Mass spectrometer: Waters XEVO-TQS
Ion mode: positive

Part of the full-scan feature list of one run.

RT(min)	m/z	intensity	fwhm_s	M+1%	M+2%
2.16	135.783	5.6e7	16	-	-
2.16	136.296	5.1e7	16	-	-
2.16	135.719	4.4e7	16	-	-
2.16	135.655	4.3e7	13	-	-
2.16	136.360	3.8e7	16	-	-
2.16	135.591	2.3e7	16	-	-
2.16	136.424	1.7e7	16	-	-
2.16	137.192	7.0e6	9	-	-
2.16	136.808	6.2e6	16	-	-
2.16	137.064	5.1e6	16	-	-
2.58	134.055	6.6e6	32	-	-
2.58	133.991	5.0e6	25	-	-
2.64	119.073	5.0e6	47	-	-
2.74	118.113	7.8e7	41	-	-
2.74	118.177	7.4e7	44	-	-
2.74	118.241	7.4e7	41	-	-
2.74	118.049	7.3e7	41	-	-
2.74	117.921	7.0e7	41	-	-
2.74	117.985	6.7e7	41	-	-
2.74	118.305	6.6e7	41	-	-
2.74	117.857	6.0e7	41	-	-
2.74	117.793	5.3e7	38	-	-
2.74	179.126	3.9e7	25	-	-
2.74	117.665	3.7e7	38	-	-
2.74	178.998	3.6e7	32	-	-
2.74	178.934	3.4e7	35	-	-
2.74	179.190	3.4e7	32	-	-
2.74	179.062	3.4e7	35	-	-
2.74	178.870	3.3e7	32	-	-
2.74	178.742	3.3e7	32	-	-
2.74	178.806	3.1e7	35	-	-
2.74	118.433	3.0e7	44	-	-
2.74	179.254	2.9e7	32	-	-
2.74	178.678	2.6e7	35	-	-
2.74	179.318	2.5e7	32	-	-
2.74	178.614	2.3e7	32	-	-
2.74	267.922	2.1e7	19	-	-
2.74	267.986	2.0e7	22	-	-
2.74	179.382	2.0e7	35	-	-
2.74	270.098	1.8e7	19	-	-
2.74	269.778	1.8e7	19	-	-
2.74	162.161	1.7e7	35	-	-
2.74	269.842	1.7e7	19	-	-
2.74	268.050	1.7e7	25	-	-
2.74	161.905	1.6e7	35	-	-
2.74	269.714	1.6e7	22	-	-
2.74	269.586	1.6e7	25	-	-
2.74	161.777	1.5e7	35	-	-
2.74	269.906	1.5e7	22	-	-
2.74	267.602	1.5e7	19	-	-
2.74	269.650	1.5e7	22	-	-
2.74	267.538	1.4e7	22	-	-
2.74	162.033	1.4e7	38	-	-
2.74	178.550	1.4e7	54	-	-
2.74	270.162	1.4e7	22	-	-
2.74	162.225	1.3e7	35	-	-
2.74	161.841	1.3e7	41	-	-
2.74	161.713	1.3e7	35	-	-
2.74	161.649	1.2e7	35	-	-
2.74	179.447	1.1e7	22	-	-
2.74	270.290	1.1e7	25	-	-
2.74	161.584	1.0e7	38	-	-
2.74	162.289	9.5e6	38	-	-
2.74	118.497	9.3e6	38	-	-
2.74	145.131	9.1e6	47	-	-
2.74	267.474	8.6e6	25	-	-
2.74	164.209	8.4e6	22	-	-
2.74	250.829	8.2e6	25	-	-
2.74	164.017	8.0e6	28	-	-
2.74	252.749	8.0e6	47	-	-
2.74	164.145	8.0e6	32	-	-
2.74	163.825	7.9e6	35	-	-
2.74	163.953	7.7e6	38	-	-
2.74	251.021	7.3e6	51	-	-
2.74	164.081	7.1e6	35	-	-
2.74	250.893	7.0e6	35	-	-
2.74	163.889	6.9e6	35	-	-
2.74	161.520	6.5e6	35	-	-
2.74	358.697	6.4e6	38	-	-
2.74	358.761	6.4e6	25	-	-
2.74	250.765	6.1e6	47	-	-
2.74	251.213	6.1e6	38	-	-
2.74	252.557	6.0e6	25	-	-
2.74	356.713	5.7e6	13	-	-
2.74	272.083	5.6e6	35	-	-
2.74	358.890	5.6e6	22	-	-
2.74	250.509	5.5e6	38	-	-
2.74	358.569	5.2e6	19	-	-
2.74	359.082	5.2e6	32	-	-
2.74	358.953	5.1e6	32	-	-
2.74	163.633	5.0e6	54	-	-
2.74	270.354	5.0e6	16	-	-
2.80	118.369	4.7e7	44	-	-
2.80	117.729	4.4e7	41	-	-
2.80	269.970	2.0e7	19	-	-
2.80	117.601	2.0e7	35	-	-
2.80	267.858	2.0e7	22	-	-
2.80	268.178	1.9e7	19	-	-
2.80	268.114	1.9e7	19	-	-
2.80	267.794	1.8e7	22	-	-
2.80	270.034	1.8e7	19	-	-
2.80	267.666	1.7e7	22	-	-
2.80	267.730	1.6e7	22	-	-
2.80	161.969	1.6e7	35	-	-
2.80	268.242	1.4e7	19	-	-
2.80	162.097	1.4e7	35	-	-
2.80	269.522	1.3e7	22	-	-
2.80	270.226	1.3e7	22	-	-
2.80	269.458	9.3e6	22	-	-
2.80	268.306	9.2e6	25	-	-
2.80	252.877	7.6e6	47	-	-
2.80	163.761	6.7e6	32	-	-
2.80	163.697	6.6e6	28	-	-
2.80	253.133	6.6e6	54	-	-
2.80	119.137	6.4e6	28	-	-
2.80	124.067	6.2e6	41	-	-
2.80	119.009	6.2e6	44	-	-
2.80	124.131	6.0e6	44	-	-
2.80	253.069	6.0e6	32	-	-
2.80	360.682	6.0e6	28	-	-
2.80	164.273	6.0e6	28	-	-
2.80	358.825	5.9e6	22	-	-
2.80	252.941	5.9e6	47	-	-
2.80	250.573	5.9e6	35	-	-
2.80	253.197	5.8e6	41	-	-
2.80	268.370	5.7e6	13	-	-
2.80	252.685	5.7e6	41	-	-
2.80	252.813	5.6e6	70	-	-
2.80	272.019	5.6e6	13	-	-
2.80	250.637	5.4e6	73	-	-
2.80	252.621	5.4e6	54	-	-
2.80	252.493	4.9e6	32	-	-
2.85	162.353	6.8e6	28	-	-
2.85	251.149	6.4e6	51	-	-
2.85	253.005	6.4e6	41	-	-
2.85	251.085	6.2e6	66	-	-
2.85	250.701	5.7e6	54	-	-
2.90	145.067	9.0e6	35	-	-
2.95	199.997	2.7e7	28	-	-
2.95	199.933	2.5e7	16	-	-
2.95	200.125	2.4e7	32	-	-
2.95	200.061	2.3e7	32	-	-
2.95	200.189	2.3e7	28	-	-
2.95	199.805	2.3e7	28	-	-
2.95	200.253	2.1e7	28	-	-
2.95	199.869	2.0e7	28	-	-
2.95	199.741	1.9e7	28	-	-
2.95	262.928	1.8e7	19	-	-
2.95	198.845	1.8e7	35	-	-
2.95	262.992	1.7e7	19	-	-
2.95	263.056	1.6e7	19	-	-
2.95	199.677	1.6e7	28	-	-
2.95	262.864	1.6e7	22	-	-
2.95	262.672	1.5e7	19	-	-
2.95	263.184	1.3e7	22	-	-
2.95	200.317	1.3e7	28	-	-
2.95	262.736	1.2e7	22	-	-
2.95	344.934	1.1e7	16	-	-
2.95	139.497	1.1e7	28	-	-
2.95	199.549	1.0e7	25	-	-
2.95	344.678	9.9e6	16	-	-
2.95	200.958	9.2e6	35	-	-
2.95	262.480	8.4e6	16	-	-
2.95	201.150	8.4e6	32	-	-
2.95	200.701	7.9e6	32	-	-
2.95	164.914	7.8e6	41	-	-
2.95	250.957	7.7e6	66	-	-
2.95	200.381	7.7e6	32	-	-
2.95	164.658	7.6e6	38	-	-
2.95	200.765	7.6e6	35	-	-
2.95	164.850	7.5e6	38	-	-
2.95	164.722	7.3e6	35	-	-
2.95	201.214	6.4e6	41	-	-
2.95	200.637	6.2e6	32	-	-
2.95	183.928	6.1e6	28	-	-
2.95	201.278	5.5e6	35	-	-
2.95	123.939	5.3e6	41	-	-
2.95	200.445	5.2e6	32	-	-
2.95	183.736	5.2e6	25	-	-
2.95	199.485	5.1e6	35	-	-
2.95	183.992	5.0e6	44	-	-
3.01	199.613	1.6e7	28	-	-
3.01	164.978	1.0e7	32	-	-
3.01	165.042	9.9e6	35	-	-
3.01	200.894	9.9e6	32	-	-
3.01	165.170	9.8e6	38	-	-
3.01	164.786	9.8e6	38	-	-
3.01	165.234	9.4e6	38	-	-
3.01	201.022	8.9e6	35	-	-
3.01	165.106	8.8e6	41	-	-
3.01	157.551	8.7e6	32	-	-
3.01	165.298	8.7e6	32	-	-
3.01	164.593	6.4e6	32	-	-
3.01	184.056	6.2e6	25	-	-
3.01	142.122	5.8e6	32	-	-
3.01	184.120	5.7e6	38	-	-
3.01	142.186	5.6e6	32	-	-
3.01	174.645	5.2e6	28	-	-
3.01	184.184	5.2e6	28	-	-
3.01	297.946	5.0e6	44	-	-
3.06	269.074	4.4e7	19	-	-
3.06	269.010	4.4e7	19	-	-
3.06	269.138	4.3e7	16	-	-
3.06	268.882	4.1e7	19	-	-
3.06	268.946	4.1e7	16	-	-
3.06	128.933	3.7e7	16	-	-
3.06	128.997	3.7e7	16	-	-
3.06	128.869	3.6e7	16	-	-
3.06	128.805	3.6e7	16	-	-
3.06	129.061	3.5e7	16	-	-
3.06	129.125	3.3e7	16	-	-
3.06	128.741	3.3e7	16	-	-
3.06	269.202	3.3e7	25	-	-
3.06	129.189	3.1e7	16	-	-
3.06	128.677	3.1e7	16	-	-
3.06	268.626	3.0e7	28	-	-
3.06	269.266	2.7e7	25	-	-
3.06	128.613	2.6e7	19	-	-
3.06	128.549	2.2e7	16	-	-
3.06	129.253	2.1e7	16	-	-
3.06	263.120	1.8e7	19	-	-
3.06	268.498	1.7e7	19	-	-
3.06	344.998	1.5e7	19	-	-
3.06	262.608	1.5e7	19	-	-
3.06	344.806	1.5e7	13	-	-
3.06	262.800	1.4e7	22	-	-
3.06	345.126	1.3e7	19	-	-
3.06	263.248	1.3e7	22	-	-
3.06	344.870	1.3e7	16	-	-
3.06	344.742	1.2e7	16	-	-
3.06	345.062	1.2e7	19	-	-
3.06	345.190	1.1e7	16	-	-
3.06	269.394	1.1e7	25	-	-
3.06	262.544	1.1e7	19	-	-
3.06	344.614	1.0e7	16	-	-
3.06	345.254	9.0e6	19	-	-
3.06	263.312	8.8e6	19	-	-
5.45	165.298	5.1e6	16	-	-
5.82	157.999	8.8e6	25	-	-
5.82	139.113	7.6e6	32	-	-
5.82	200.125	5.9e6	38	-	-
5.87	139.753	4.2e7	32	-	-
5.87	140.137	4.1e7	28	-	-
5.87	139.881	4.1e7	32	-	-
5.87	139.945	4.1e7	32	-	-
5.87	139.817	4.1e7	32	-	-
5.87	140.201	4.0e7	32	-	-
5.87	139.689	3.6e7	32	-	-
5.87	139.625	3.1e7	28	-	-
5.87	140.265	2.9e7	32	-	-
5.87	139.561	2.7e7	25	-	-
5.87	181.047	2.3e7	28	-	-
5.87	180.791	2.2e7	28	-	-
5.87	181.175	2.1e7	28	-	-
5.87	180.855	1.9e7	32	-	-
5.87	180.727	1.8e7	28	-	-
5.87	181.303	1.7e7	28	-	-
5.87	181.367	1.0e7	28	-	-
5.87	158.255	8.2e6	28	-	-
5.87	158.127	8.0e6	28	-	-
5.87	157.807	7.6e6	25	-	-
5.87	157.871	7.6e6	35	-	-
5.87	98.009	6.7e6	25	-	-
5.87	180.535	6.5e6	32	-	-
5.87	199.933	6.5e6	32	-	-
5.87	138.857	6.3e6	25	-	-
5.87	297.754	6.0e6	25	-	-
5.87	97.945	5.9e6	32	-	-
5.87	138.792	5.8e6	25	-	-
5.87	139.049	5.8e6	25	-	-
5.87	138.921	5.7e6	28	-	-
5.87	298.074	5.7e6	22	-	-
5.87	181.431	5.1e6	25	-	-
5.87	255.950	5.0e6	22	-	-
5.87	199.869	4.9e6	32	-	-
5.92	180.919	2.4e7	32	-	-
5.92	181.111	2.3e7	28	-	-
5.92	181.239	2.1e7	32	-	-
5.92	180.983	2.1e7	32	-	-
5.92	140.329	1.9e7	32	-	-
5.92	180.663	1.7e7	28	-	-
5.92	180.599	1.3e7	32	-	-
5.92	139.497	9.9e6	32	-	-
5.92	158.063	8.4e6	22	-	-
5.92	157.679	8.3e6	19	-	-
5.92	199.101	6.7e6	32	-	-
5.92	157.743	6.6e6	32	-	-
5.92	200.189	6.5e6	25	-	-
5.92	297.946	6.5e6	25	-	-
5.92	199.997	6.2e6	28	-	-
5.92	98.074	6.1e6	22	-	-
5.92	297.882	6.0e6	25	-	-
5.92	97.817	5.8e6	22	-	-
5.92	97.689	5.7e6	19	-	-
5.92	97.881	5.7e6	25	-	-
5.92	157.615	5.5e6	28	-	-
5.92	98.138	5.4e6	28	-	-
5.92	139.177	5.4e6	25	-	-
5.92	298.010	5.4e6	22	-	-
5.92	138.985	5.4e6	38	-	-
5.92	200.253	5.1e6	35	-	-
5.92	198.909	5.1e6	25	-	-
5.92	198.845	5.1e6	28	-	-
5.92	298.138	5.0e6	22	-	-
5.92	297.562	5.0e6	19	-	-
5.98	140.009	4.6e7	32	-	-
5.98	140.073	4.3e7	32	-	-
5.98	140.393	9.2e6	32	-	-
5.98	157.935	7.7e6	35	-	-
5.98	158.191	7.0e6	28	-	-
5.98	200.061	5.9e6	35	-	-
5.98	297.690	5.5e6	22	-	-
5.98	98.202	5.3e6	32	-	-
5.98	158.319	5.1e6	25	-	-
6.08	199.805	5.9e6	35	-	-
14.89	491.141	6.5e6	16	-	-
14.89	491.269	6.0e6	9	-	-
14.89	240.010	5.9e6	28	-	-
14.99	117.793	6.9e6	55	-	-
14.99	359.018	4.9e6	25	-	-
15.15	304.924	7.1e7	13	-	-
15.15	348.071	1.0e7	16	-	-
15.15	346.086	8.6e6	16	-	-
15.21	332.003	1.3e8	30	-	-
15.21	331.939	1.3e8	26	-	-
15.21	331.875	1.3e8	26	-	-
15.21	304.348	1.3e8	20	-	-
15.21	332.387	1.3e8	36	-	-
15.21	331.811	1.3e8	20	-	-
15.21	332.451	1.3e8	33	-	-
15.21	303.836	1.3e8	17	-	-
15.21	332.515	1.3e8	30	-	-
15.21	332.067	1.3e8	33	-	-
15.21	303.900	1.3e8	17	-	-
15.21	332.579	1.3e8	23	-	-
15.21	304.028	1.3e8	17	-	-
15.21	304.412	1.3e8	20	-	-
15.21	304.540	1.3e8	20	-	-
15.21	304.092	1.3e8	23	-	-
15.21	304.476	1.3e8	17	-	-
15.21	304.156	1.3e8	20	-	-
15.21	304.220	1.3e8	20	-	-
15.21	332.643	1.3e8	20	-	-
15.21	303.964	1.3e8	17	-	-
15.21	304.284	1.3e8	20	-	-
15.21	332.259	1.3e8	36	-	-
15.21	332.323	1.3e8	36	-	-
15.21	332.195	1.3e8	33	-	-
15.21	332.131	1.3e8	33	-	-
15.21	333.283	1.2e8	14	-	-
15.21	333.219	1.1e8	14	-	-
15.21	332.707	1.1e8	17	-	-
15.21	333.155	1.1e8	14	-	-
15.21	333.347	1.1e8	17	-	-
15.21	333.091	1.1e8	17	-	-
15.21	333.411	1.0e8	14	-	-
15.21	333.475	1.0e8	14	-	-
15.21	332.963	9.9e7	17	-	-
15.21	333.027	9.7e7	17	-	-
15.21	332.835	9.0e7	17	-	-
15.21	332.899	9.0e7	14	-	-
15.21	331.747	8.9e7	20	-	-
15.21	333.539	8.7e7	14	-	-
15.21	332.771	8.6e7	14	-	-
15.21	333.603	6.5e7	14	-	-
15.21	333.731	1.9e7	17	-	-
15.21	334.371	1.6e7	14	-	-
15.21	333.795	1.5e7	17	-	-
15.21	334.115	1.5e7	14	-	-
15.21	334.051	1.4e7	14	-	-
15.21	334.179	1.4e7	14	-	-
15.21	334.307	1.4e7	14	-	-
15.21	333.987	1.4e7	14	-	-
15.21	334.435	1.3e7	14	-	-
15.21	333.923	1.3e7	14	-	-
15.21	334.499	1.2e7	14	-	-
15.21	334.628	9.4e6	14	-	-
15.26	360.362	7.0e7	17	-	-
15.26	360.106	6.6e7	17	-	-
15.26	360.234	6.5e7	17	-	-
15.26	360.170	6.5e7	17	-	-
15.26	360.298	6.5e7	17	-	-
15.26	360.426	6.4e7	17	-	-
15.26	360.042	6.1e7	17	-	-
15.26	360.490	6.0e7	17	-	-
15.26	360.554	5.6e7	17	-	-
15.26	359.978	5.5e7	17	-	-
15.26	359.914	5.0e7	17	-	-
15.26	359.850	4.5e7	17	-	-
15.26	360.618	4.2e7	17	-	-
15.26	360.682	2.8e7	17	-	-
15.26	359.786	2.6e7	17	-	-
15.26	361.002	2.1e7	14	-	-
15.26	361.194	2.1e7	17	-	-
15.26	361.066	2.0e7	17	-	-
15.26	361.130	2.0e7	17	-	-
15.26	361.322	1.9e7	20	-	-
15.26	361.258	1.9e7	17	-	-
15.26	360.938	1.8e7	17	-	-
15.26	361.450	1.7e7	17	-	-
